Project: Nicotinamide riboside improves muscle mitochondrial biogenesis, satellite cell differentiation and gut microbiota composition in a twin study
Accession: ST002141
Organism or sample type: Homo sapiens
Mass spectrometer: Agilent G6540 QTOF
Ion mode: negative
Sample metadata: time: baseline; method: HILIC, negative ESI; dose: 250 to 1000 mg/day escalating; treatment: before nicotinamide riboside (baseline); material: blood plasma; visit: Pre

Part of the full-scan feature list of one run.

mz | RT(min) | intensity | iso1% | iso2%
344.984 | 9.99 | 1.7e3 | - | -
686.997 | 9.99 | 1.3e3 | - | -
498.996 | 9.99 | 1.3e3 | - | -
512.992 | 10.00 | 1.2e3 | - | -
482.999 | 10.00 | 1.2e3 | - | -
296.994 | 10.00 | 1.2e3 | - | -
240.990 | 10.01 | 1.4e3 | - | -
262.993 | 10.01 | 1.2e3 | - | -
456.994 | 10.02 | 1.4e3 | - | -
426.988 | 10.02 | 1.4e3 | - | -
484.992 | 10.02 | 1.4e3 | - | -
715.001 | 10.02 | 1.4e3 | - | -
368.990 | 10.02 | 1.4e3 | - | -
486.995 | 10.02 | 1.3e3 | - | -
180.975 | 10.03 | 1.5e3 | - | -
546.995 | 10.03 | 1.4e3 | - | -
464.995 | 10.03 | 1.3e3 | - | -
378.992 | 10.03 | 1.2e3 | - | -
288.994 | 10.03 | 1.2e3 | - | -
482.994 | 10.04 | 1.5e3 | - | -
544.987 | 10.04 | 1.4e3 | - | -
713.002 | 10.04 | 1.2e3 | - | -
388.996 | 10.04 | 1.2e3 | - | -
596.993 | 10.05 | 1.5e3 | - | -
672.995 | 10.05 | 1.3e3 | - | -
354.990 | 10.05 | 1.2e3 | - | -
360.994 | 10.06 | 1.2e3 | - | -
572.993 | 10.06 | 1.2e3 | - | -
538.993 | 10.06 | 1.2e3 | - | -
601.001 | 10.06 | 1.2e3 | - | -
598.993 | 10.07 | 1.3e3 | - | -
390.999 | 10.08 | 1.4e3 | - | -
702.998 | 10.08 | 1.2e3 | - | -
274.992 | 10.08 | 1.1e3 | - | -
272.999 | 10.09 | 1.4e3 | - | -
258.997 | 10.09 | 1.3e3 | - | -
502.993 | 10.09 | 1.3e3 | - | -
450.991 | 10.10 | 1.7e3 | - | -
392.992 | 10.10 | 1.5e3 | - | -
666.998 | 10.10 | 1.3e3 | - | -
436.994 | 10.11 | 1.3e3 | - | -
520.996 | 10.11 | 1.3e3 | - | -
518.999 | 10.11 | 1.2e3 | - | -
612.998 | 10.11 | 1.2e3 | - | -
496.996 | 10.11 | 1.2e3 | - | -
334.992 | 10.11 | 1.2e3 | - | -
476.991 | 10.12 | 1.3e3 | - | -
500.996 | 10.13 | 1.3e3 | - | -
452.991 | 10.14 | 1.6e3 | - | -
342.988 | 10.14 | 1.4e3 | - | -
434.993 | 10.15 | 1.4e3 | - | -
552.996 | 10.15 | 1.3e3 | - | -
340.998 | 10.15 | 1.2e3 | - | -
581.002 | 10.15 | 1.2e3 | - | -
464.999 | 10.15 | 1.2e3 | - | -
532.990 | 10.17 | 1.2e3 | - | -
560.994 | 10.17 | 1.2e3 | - | -
294.986 | 10.19 | 1.8e3 | - | -
390.995 | 10.19 | 1.7e3 | - | -
444.994 | 10.19 | 1.5e3 | - | -
412.991 | 10.19 | 1.5e3 | - | -
632.998 | 10.19 | 1.3e3 | - | -
548.997 | 10.20 | 1.4e3 | - | -
524.994 | 10.20 | 1.4e3 | - | -
512.995 | 10.20 | 1.2e3 | - | -
694.992 | 10.20 | 1.2e3 | - | -
322.996 | 10.21 | 1.5e3 | - | -
226.995 | 10.21 | 1.5e3 | - | -
178.958 | 10.21 | 1.4e3 | - | -
530.998 | 10.21 | 1.4e3 | - | -
532.995 | 10.21 | 1.2e3 | - | -
584.996 | 10.22 | 1.5e3 | - | -
643.000 | 10.22 | 1.1e3 | - | -
308.996 | 10.23 | 1.7e3 | - | -
488.993 | 10.23 | 1.3e3 | - | -
416.999 | 10.23 | 1.3e3 | - | -
418.991 | 10.24 | 1.4e3 | - | -
490.990 | 10.24 | 1.2e3 | - | -
466.990 | 10.24 | 1.2e3 | - | -
440.993 | 10.25 | 1.6e3 | - | -
436.996 | 10.25 | 1.3e3 | - | -
564.997 | 10.26 | 1.4e3 | - | -
722.996 | 10.26 | 1.3e3 | - | -
388.992 | 10.27 | 1.3e3 | - | -
336.993 | 10.28 | 1.3e3 | - | -
456.989 | 10.28 | 1.3e3 | - | -
428.994 | 10.28 | 1.2e3 | - | -
646.993 | 10.28 | 1.2e3 | - | -
689.001 | 10.28 | 1.2e3 | - | -
729.001 | 10.31 | 1.3e3 | - | -
478.996 | 10.31 | 1.2e3 | - | -
356.991 | 10.32 | 1.7e3 | - | -
434.991 | 10.32 | 1.6e3 | - | -
180.988 | 10.32 | 1.4e3 | - | -
544.985 | 10.32 | 1.4e3 | - | -
594.987 | 10.32 | 1.3e3 | - | -
384.991 | 10.32 | 1.3e3 | - | -
829.004 | 10.32 | 1.2e3 | - | -
354.993 | 10.33 | 1.3e3 | - | -
730.996 | 10.33 | 1.2e3 | - | -
430.992 | 10.34 | 1.4e3 | - | -
410.989 | 10.34 | 1.3e3 | - | -
645.000 | 10.34 | 1.2e3 | - | -
256.987 | 10.35 | 1.6e3 | - | -
467.000 | 10.36 | 1.3e3 | - | -
474.994 | 10.36 | 1.3e3 | - | -
400.992 | 10.37 | 1.6e3 | - | -
514.995 | 10.37 | 1.5e3 | - | -
472.994 | 10.38 | 1.7e3 | - | -
650.996 | 10.38 | 1.2e3 | - | -
424.992 | 10.39 | 1.2e3 | - | -
581.000 | 10.39 | 1.2e3 | - | -
392.988 | 10.40 | 1.3e3 | - | -
352.993 | 10.40 | 1.3e3 | - | -
446.988 | 10.41 | 1.2e3 | - | -
632.996 | 10.42 | 1.3e3 | - | -
547.001 | 10.42 | 1.2e3 | - | -
382.992 | 10.42 | 1.2e3 | - | -
386.992 | 10.43 | 1.5e3 | - | -
504.995 | 10.44 | 1.6e3 | - | -
470.995 | 10.44 | 1.3e3 | - | -
618.999 | 10.44 | 1.3e3 | - | -
582.997 | 10.44 | 1.2e3 | - | -
570.996 | 10.45 | 1.3e3 | - | -
296.996 | 10.46 | 1.3e3 | - | -
382.999 | 10.46 | 1.2e3 | - | -
322.992 | 10.46 | 1.2e3 | - | -
592.992 | 10.46 | 1.2e3 | - | -
510.994 | 10.46 | 1.2e3 | - | -
154.975 | 10.47 | 2.0e3 | - | -
480.992 | 10.47 | 1.6e3 | - | -
180.989 | 10.47 | 1.5e3 | - | -
568.998 | 10.47 | 1.3e3 | - | -
412.990 | 10.47 | 1.2e3 | - | -
538.992 | 10.47 | 1.2e3 | - | -
468.998 | 10.48 | 1.4e3 | - | -
262.994 | 10.49 | 1.6e3 | - | -
452.996 | 10.49 | 1.4e3 | - | -
340.998 | 10.49 | 1.2e3 | - | -
544.988 | 10.49 | 1.2e3 | - | -
534.995 | 10.50 | 1.5e3 | - | -
528.993 | 10.50 | 1.4e3 | - | -
352.988 | 10.50 | 1.3e3 | - | -
178.957 | 10.50 | 1.2e3 | - | -
600.996 | 10.50 | 1.2e3 | - | -
346.994 | 10.51 | 1.7e3 | - | -
370.997 | 10.51 | 1.2e3 | - | -
494.983 | 10.52 | 1.4e3 | - | -
546.991 | 10.52 | 1.3e3 | - | -
336.992 | 10.53 | 1.4e3 | - | -
510.993 | 10.53 | 1.2e3 | - | -
438.994 | 10.55 | 1.2e3 | - | -
259.000 | 10.55 | 1.2e3 | - | -
598.998 | 10.56 | 1.2e3 | - | -
444.984 | 10.57 | 1.5e3 | - | -
426.987 | 10.57 | 1.4e3 | - | -
178.958 | 10.58 | 1.4e3 | - | -
494.990 | 10.58 | 1.3e3 | - | -
630.997 | 10.58 | 1.3e3 | - | -
340.998 | 10.58 | 1.3e3 | - | -
370.990 | 10.58 | 1.2e3 | - | -
492.994 | 10.58 | 1.2e3 | - | -
664.995 | 10.59 | 1.3e3 | - | -
502.994 | 10.59 | 1.2e3 | - | -
392.988 | 10.59 | 1.2e3 | - | -
533.000 | 10.59 | 1.2e3 | - | -
598.988 | 10.60 | 1.3e3 | - | -
128.975 | 10.60 | 1.3e3 | - | -
384.995 | 10.61 | 1.4e3 | - | -
446.991 | 10.61 | 1.3e3 | - | -
706.999 | 10.61 | 1.2e3 | - | -
622.989 | 10.61 | 1.2e3 | - | -
817.003 | 10.61 | 1.2e3 | - | -
756.997 | 10.61 | 1.2e3 | - | -
572.998 | 10.63 | 1.3e3 | - | -
386.992 | 10.64 | 1.4e3 | - | -
370.994 | 10.64 | 1.3e3 | - | -
610.992 | 10.64 | 1.3e3 | - | -
394.984 | 10.65 | 1.6e3 | - | -
380.988 | 10.65 | 1.6e3 | - | -
398.994 | 10.65 | 1.2e3 | - | -
296.991 | 10.65 | 1.2e3 | - | -
470.993 | 10.66 | 1.3e3 | - | -
452.991 | 10.66 | 1.3e3 | - | -
354.988 | 10.66 | 1.3e3 | - | -
682.998 | 10.66 | 1.2e3 | - | -
894.955 | 10.67 | 1.5e3 | - | -
296.996 | 10.67 | 1.4e3 | - | -
290.992 | 10.67 | 1.2e3 | - | -
432.999 | 10.70 | 1.5e3 | - | -
584.990 | 10.74 | 1.2e3 | - | -
226.991 | 10.75 | 1.4e3 | - | -
400.996 | 10.75 | 1.3e3 | - | -
482.989 | 10.77 | 1.4e3 | - | -
438.996 | 10.77 | 1.3e3 | - | -
880.990 | 10.77 | 1.2e3 | - | -
715.002 | 10.78 | 1.4e3 | - | -
436.995 | 10.79 | 1.2e3 | - | -
594.986 | 10.79 | 1.2e3 | - | -
438.990 | 10.80 | 1.4e3 | - | -
